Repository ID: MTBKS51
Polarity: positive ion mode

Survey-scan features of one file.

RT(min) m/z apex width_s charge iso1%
15.09 149.020 5.3e1 33 - -
15.09 648.626 4.2e1 11 - -
15.09 575.513 3.2e1 5 - -
15.09 452.398 1.1e2 16 - -
15.09 521.468 8.4e1 9 - -
15.09 592.560 6.8e1 10 - -
15.09 634.619 4.3e1 3 - -
15.09 407.321 3.9e1 8 - -
15.09 579.558 3.3e1 8 - -
15.10 523.474 6.7e1 3 - -
15.10 469.429 6.5e1 8 - -
15.10 467.428 5.4e1 6 - -
15.10 557.459 5.2e1 6 - -
15.10 409.350 4.6e1 10 - -
15.10 497.479 4.2e1 6 - -
15.10 589.530 3.9e1 4 - -
15.10 525.410 3.4e1 5 - -
15.10 623.268 3.1e1 5 - -
15.11 548.501 1.2e2 15 - -
15.11 478.423 8.4e1 22 - -
15.11 149.951 7.9e1 33 - -
15.11 481.443 7.0e1 8 - -
15.11 513.408 5.3e1 3 - -
15.11 616.451 5.3e1 5 - -
15.11 559.481 5.1e1 10 - -
15.11 619.428 3.7e1 6 - -
15.11 500.397 3.5e1 3 - -
15.11 804.600 3.3e1 3 - -
15.12 223.985 8.7e1 47 - -
15.12 410.339 8.6e1 4 - -
15.12 498.391 8.3e1 5 - -
15.12 563.513 6.2e1 5 - -
15.12 606.575 5.8e1 5 - -
15.12 498.487 5.2e1 4 - -
15.12 632.583 5.0e1 3 - -
15.12 554.546 5.0e1 8 - -
15.13 572.429 8.5e1 6 - -
15.13 562.514 7.1e1 11 - -
15.13 622.614 6.4e1 6 - -
15.13 401.277 6.1e1 19 - -
15.13 716.552 4.3e1 3 - -
15.13 474.383 3.9e1 3 - -
15.14 243.882 1.2e2 5 - -
15.14 466.421 1.0e2 27 - -
15.14 485.371 8.3e1 7 - -
15.14 540.434 7.0e1 13 - -
15.14 580.564 5.8e1 3 - -
15.14 461.370 5.4e1 12 - -
15.14 610.621 3.5e1 4 - -
15.14 440.356 1.2e2 6 - -
15.14 532.472 9.3e1 3 - -
15.14 571.457 6.8e1 6 - -
15.14 746.547 6.7e1 15 - -
15.14 450.387 5.6e1 7 - -
15.14 441.340 5.6e1 4 - -
15.14 456.447 5.0e1 6 - -
15.14 397.332 4.2e1 7 - -
15.14 420.345 3.7e1 5 - -
15.14 117.961 3.1e1 12 - -
15.14 415.297 3.1e1 4 - -
15.15 454.364 8.5e1 8 - -
15.15 445.324 8.2e1 4 - -
15.15 473.364 6.9e1 7 - -
15.15 149.023 5.6e1 13 - -
15.16 452.391 1.0e2 3 - -
15.16 531.446 1.0e2 3 - -
15.16 620.252 9.7e1 11 - -
15.16 556.442 9.5e1 12 - -
15.16 463.389 6.6e1 13 - -
15.16 464.407 6.4e1 4 - -
15.16 618.581 6.0e1 5 - -
15.16 577.530 5.3e1 15 - -
15.16 102.506 5.3e1 18 - -
15.16 101.506 5.2e1 44 - -
15.16 634.608 5.2e1 4 - -
15.16 686.535 5.1e1 6 - -
15.16 256.909 4.3e1 8 - -
15.16 630.578 4.3e1 4 - -
15.16 110.017 4.1e1 18 - -
15.16 553.532 3.6e1 6 - -
15.16 751.501 3.5e1 6 - -
15.16 575.403 3.5e1 9 - -
15.16 377.313 3.1e1 12 - -
15.17 494.456 1.1e2 21 - -
15.17 519.452 9.0e1 16 - -
15.17 115.964 7.6e1 31 - -
15.17 569.457 5.0e1 5 - -
15.17 565.535 4.1e1 5 - -
15.17 114.016 3.5e1 11 - -
15.17 285.905 3.0e1 4 - -
15.18 509.463 1.0e2 6 - -
15.18 566.539 8.1e1 8 - -
15.18 454.420 7.9e1 5 - -
15.18 490.422 7.4e1 15 - -
15.18 449.368 6.1e1 4 - -
15.18 582.587 4.8e1 2 - -
15.18 354.286 3.8e1 12 - -
15.18 747.546 3.3e1 5 - -
15.19 530.456 9.3e1 24 - -
15.19 421.342 7.9e1 10 - -
15.19 564.521 7.9e1 5 - -
15.19 451.385 7.1e1 15 - -
15.19 516.433 7.1e1 11 - -
15.19 464.404 6.7e1 6 - -
15.19 541.439 6.2e1 6 - -
15.19 561.493 6.1e1 7 - -
15.19 483.453 5.9e1 4 - -
15.19 379.298 5.5e1 21 - -
15.19 608.602 5.1e1 5 - -
15.19 575.508 4.7e1 3 - -
15.19 429.310 4.7e1 17 - -
15.19 420.339 4.0e1 8 - -
15.19 474.389 3.9e1 3 - -
15.19 371.272 3.1e1 4 - -
15.20 182.959 1.2e2 55 - -
15.20 497.473 6.6e1 3 - -
15.20 488.400 4.2e1 8 - -
15.20 500.399 4.0e1 4 - -
15.20 338.338 3.7e1 10 - -
15.20 446.345 3.6e1 6 - -
15.20 641.513 3.5e1 4 - -
15.20 440.365 1.4e2 5 - -
15.20 186.975 1.0e2 5 - -
15.20 533.469 7.2e1 9 - -
15.20 449.374 7.2e1 8 - -
15.20 517.430 7.1e1 3 - -
15.20 433.338 6.0e1 4 - -
15.20 512.506 5.9e1 14 - -
15.20 553.450 5.2e1 4 - -
15.20 450.377 4.8e1 7 - -
15.20 434.349 4.2e1 3 - -
15.20 596.593 3.7e1 6 - -
15.21 467.411 8.4e1 7 - -
15.21 423.343 8.1e1 10 - -
15.21 547.483 6.6e1 14 - -
15.21 790.577 4.7e1 19 - -
15.21 273.162 3.5e1 8 - -
15.22 528.408 1.3e2 23 - -
15.22 243.880 1.2e2 20 - -
15.22 496.463 1.2e2 4 - -
15.22 466.419 1.0e2 4 - -
15.22 453.403 7.8e1 12 - -
15.22 435.360 7.0e1 14 - -
15.22 634.600 6.5e1 4 - -
15.22 461.376 6.2e1 5 - -
15.22 582.579 5.1e1 4 - -
15.23 507.457 8.8e1 21 - -
15.23 628.510 8.7e1 4 - -
15.23 512.404 7.5e1 7 - -
15.23 622.605 6.3e1 6 - -
15.23 599.494 6.1e1 9 - -
15.23 602.561 5.4e1 8 - -
15.23 540.535 4.8e1 15 - -
15.23 174.958 4.6e1 7 - -
15.23 286.903 4.3e1 6 - -
15.23 589.528 4.0e1 2 - -
15.23 102.089 3.1e1 4 - -
15.24 519.447 8.7e1 9 - -
15.24 456.435 5.3e1 6 - -
15.24 383.208 4.5e1 7 - -
15.24 441.325 4.1e1 4 - -
15.24 623.625 3.8e1 5 - -
15.25 465.400 9.4e1 26 - -
15.25 531.457 8.3e1 9 - -
15.25 578.542 8.0e1 7 - -
15.25 573.464 7.7e1 11 - -
15.25 583.478 4.4e1 9 - -
15.25 638.638 4.1e1 3 - -
15.25 717.542 3.4e1 4 - -
15.25 674.651 3.1e1 7 - -
15.25 572.455 1.2e2 6 - -
15.25 492.440 1.0e2 19 - -
15.25 419.333 9.9e1 19 - -
15.25 535.484 9.3e1 15 - -
15.25 476.406 8.5e1 6 - -
15.25 245.878 7.0e1 34 - -
15.25 498.491 6.6e1 3 - -
15.25 554.444 6.5e1 5 - -
15.25 591.544 6.0e1 4 - -
15.25 494.802 5.9e1 15 - -
15.25 632.595 5.8e1 6 - -
15.25 499.385 5.5e1 5 - -
15.25 450.388 4.9e1 4 - -
15.25 553.544 4.5e1 13 - -
15.25 111.324 4.3e1 18 - -
15.26 409.343 6.6e1 14 - -
15.26 142.989 6.4e1 41 - -
15.26 499.394 6.3e1 7 - -
15.26 401.283 6.0e1 10 - -
15.26 568.574 5.6e1 4 - -
15.26 514.415 4.9e1 6 - -
15.26 641.524 3.9e1 5 - -
15.27 544.468 8.1e1 18 - -
15.27 588.530 7.2e1 7 - -
15.27 594.592 6.2e1 5 - -
15.27 469.436 6.1e1 7 - -
15.27 447.360 6.0e1 6 - -
15.27 626.545 4.9e1 4 - -
15.27 670.574 4.7e1 3 - -
15.27 394.335 4.5e1 9 - -
15.27 448.380 3.7e1 5 - -
15.27 664.670 3.7e1 5 - -
15.27 640.561 3.4e1 4 - -
15.27 652.656 3.4e1 4 - -
15.28 521.469 9.4e1 7 - -
15.28 490.425 8.3e1 3 - -
15.28 335.270 6.9e1 4 - -
15.28 471.352 5.6e1 6 - -
15.28 412.373 3.7e1 4 - -
15.29 702.534 9.2e1 6 1 49
15.29 518.455 9.2e1 17 - -
15.29 408.353 5.6e1 16 - -
15.29 716.541 5.6e1 7 - -
15.29 619.571 4.3e1 4 - -
15.29 114.014 3.6e1 39 - -
15.29 690.675 3.0e1 6 - -
15.30 112.517 1.2e2 47 - -
15.30 445.317 9.7e1 8 - -
15.30 485.372 8.2e1 5 - -
15.30 557.453 7.3e1 11 - -
15.30 541.442 6.1e1 7 - -
15.30 659.510 5.9e1 8 - -
15.30 606.593 5.8e1 4 - -
15.30 383.215 5.4e1 9 - -
15.30 630.591 4.6e1 4 - -
15.30 415.296 4.5e1 6 - -
15.30 593.567 3.8e1 3 - -
15.30 678.242 3.7e1 6 - -
15.31 182.962 1.2e2 6 - -
15.31 480.437 1.2e2 12 - -
15.31 498.392 8.7e1 3 - -
15.31 100.011 8.1e1 43 - -
15.31 551.505 7.4e1 4 - -
15.31 620.595 6.5e1 4 - -
15.31 484.477 6.2e1 11 - -
15.31 525.498 6.0e1 9 - -
15.31 502.417 5.7e1 5 - -
15.31 674.643 4.2e1 6 - -
15.31 402.292 3.5e1 7 - -
15.31 117.959 3.3e1 28 - -
15.31 172.983 3.1e1 8 - -
15.31 578.552 8.7e1 10 - -
15.31 584.478 8.6e1 3 - -
15.31 481.432 8.2e1 5 - -
15.31 513.407 6.7e1 6 - -
15.31 456.444 5.0e1 6 - -
15.31 448.362 4.3e1 3 - -
15.31 568.181 3.3e1 4 - -
15.31 100.958 3.1e1 29 - -
15.32 529.428 1.3e2 11 - -
15.32 540.435 9.0e1 4 - -
15.32 513.415 8.4e1 5 - -
15.32 615.482 7.6e1 5 - -
15.32 497.462 7.4e1 4 - -
15.32 396.326 7.2e1 25 - -
15.32 559.476 7.1e1 8 - -
15.32 608.603 6.8e1 6 - -
15.32 558.476 6.7e1 8 - -
15.32 101.008 5.1e1 43 - -
15.32 427.381 4.9e1 9 - -
15.32 494.803 4.7e1 4 - -
15.32 286.905 4.6e1 6 - -
15.33 520.465 1.4e2 7 - -
15.33 140.994 1.4e2 57 - -
15.33 440.362 1.3e2 5 - -
15.33 243.879 1.3e2 4 - -
15.33 550.511 1.1e2 19 - -
15.33 564.531 9.8e1 10 - -
15.33 590.533 8.6e1 3 - -
15.33 145.955 7.7e1 36 - -
15.33 599.495 6.7e1 5 - -
15.33 555.448 6.6e1 4 - -
15.33 111.278 5.9e1 23 - -
15.33 618.580 5.5e1 4 - -
15.33 703.527 5.1e1 8 - -
15.33 603.541 5.0e1 6 - -
15.33 514.426 4.5e1 6 - -
15.33 273.161 4.4e1 10 - -
15.33 394.341 4.0e1 3 - -
15.33 153.953 3.7e1 12 - -
15.33 431.327 3.7e1 4 - -
15.33 609.594 3.7e1 5 - -
15.33 596.472 3.3e1 7 - -
15.33 500.496 3.1e1 13 - -
15.33 190.980 3.1e1 4 - -
15.33 138.976 3.0e1 10 - -
15.34 517.427 8.1e1 6 - -
15.34 573.445 7.1e1 4 - -
15.34 581.562 4.9e1 4 - -
15.34 652.646 4.5e1 5 - -
15.35 509.463 1.0e2 5 - -
15.35 540.443 8.6e1 12 - -
15.35 558.487 8.0e1 10 - -
15.35 464.397 6.6e1 9 - -
15.35 453.778 5.4e1 51 - -
15.35 434.348 4.1e1 8 - -
15.35 656.525 3.8e1 4 - -
15.36 614.478 1.3e2 4 - -
15.36 113.015 1.3e2 44 - -
15.36 243.881 1.2e2 35 - -
15.36 466.410 1.1e2 10 - -
15.36 410.343 1.1e2 25 - -
15.36 523.483 1.0e2 12 - -
15.36 537.491 1.0e2 4 - -
15.36 284.906 9.1e1 64 - -
15.36 476.407 9.0e1 5 - -
15.36 515.410 7.9e1 12 - -
15.36 554.555 7.6e1 19 - -
15.36 484.483 5.7e1 3 - -
15.36 617.479 5.0e1 5 - -
15.36 454.435 4.5e1 5 - -
15.36 174.961 4.5e1 7 - -
15.36 676.660 4.1e1 4 - -
15.36 395.336 3.6e1 9 - -
15.36 530.454 9.0e1 10 - -
15.36 487.380 8.9e1 13 - -
15.36 580.556 8.6e1 4 - -
15.36 527.416 7.4e1 5 - -
15.36 447.359 6.8e1 4 - -
15.36 457.347 4.8e1 6 - -
15.36 460.372 3.7e1 8 - -
15.36 256.260 3.4e1 6 - -
15.36 519.130 3.1e1 5 - -
15.37 503.424 8.3e1 5 - -
15.37 543.436 8.2e1 5 - -
15.37 371.094 7.9e1 9 - -
15.37 569.468 6.2e1 3 - -
15.37 313.899 3.9e1 17 - -
15.37 707.482 3.5e1 5 - -
15.37 337.242 3.3e1 8 - -
15.38 478.419 8.6e1 4 - -
15.38 618.565 7.8e1 5 - -
15.38 443.330 6.9e1 8 - -
15.38 411.348 6.7e1 6 - -
15.38 526.521 6.6e1 8 - -
15.38 551.523 6.3e1 5 - -
15.38 165.988 6.1e1 31 - -
15.38 583.479 5.3e1 4 - -
15.38 554.174 4.4e1 4 - -
15.38 712.616 3.7e1 4 - -
15.38 472.364 3.3e1 5 - -
15.39 606.572 8.8e1 7 - -
15.39 590.549 8.7e1 9 - -
15.39 613.509 4.5e1 5 - -
15.40 585.480 9.5e1 7 - -
15.40 592.566 8.8e1 16 - -
15.40 650.639 6.6e1 4 - -
15.40 450.385 5.8e1 6 - -
15.40 146.980 5.2e1 24 - -
15.40 407.329 5.0e1 9 - -
15.40 446.344 4.1e1 4 - -
15.40 156.990 3.7e1 21 - -
15.41 495.448 9.2e1 3 - -
15.41 561.488 8.7e1 3 - -
15.41 568.557 7.1e1 4 - -
15.41 648.618 6.6e1 9 - -
15.41 456.439 5.6e1 6 - -
15.41 474.384 5.4e1 5 - -
15.41 595.488 4.5e1 3 - -
15.41 444.336 3.5e1 11 - -
15.41 270.276 3.2e1 14 - -
15.42 521.465 1.2e2 6 - -
15.42 535.478 1.1e2 3 - -
15.42 438.372 9.1e1 10 - -
15.42 435.358 8.1e1 5 - -
15.42 396.331 7.3e1 5 - -
15.42 494.795 5.0e1 8 - -
15.42 703.540 4.7e1 7 - -
15.42 676.639 4.5e1 4 - -
15.42 393.310 4.1e1 13 - -
15.42 571.461 1.0e2 4 - -
15.42 438.377 9.8e1 24 - -
15.42 419.329 9.3e1 7 - -
15.42 527.426 8.9e1 3 - -
15.42 422.356 8.1e1 8 - -
15.42 513.406 8.0e1 6 - -
15.42 397.330 6.1e1 7 - -
15.42 539.512 5.6e1 5 - -
15.42 581.455 4.4e1 4 - -
15.43 506.457 1.3e2 36 - -
15.43 463.383 9.7e1 4 - -
15.43 571.468 9.6e1 17 - -
15.43 489.396 9.6e1 3 - -
15.43 423.342 9.5e1 4 - -
15.43 447.350 8.5e1 16 - -
15.43 540.432 8.0e1 4 - -
15.43 569.452 6.3e1 5 - -
15.43 450.392 6.2e1 11 - -
15.43 644.488 5.9e1 10 - -
15.43 716.532 5.7e1 15 - -
15.43 380.324 5.6e1 11 - -
15.43 395.325 4.0e1 2 - -
15.44 562.516 1.2e2 17 - -
15.44 662.640 5.7e1 15 - -
15.44 146.976 5.3e1 4 - -
15.44 462.390 5.3e1 7 - -
15.44 286.902 5.1e1 8 - -
15.44 483.374 5.1e1 4 - -
15.44 429.303 4.3e1 7 - -
15.44 426.378 4.2e1 3 - -
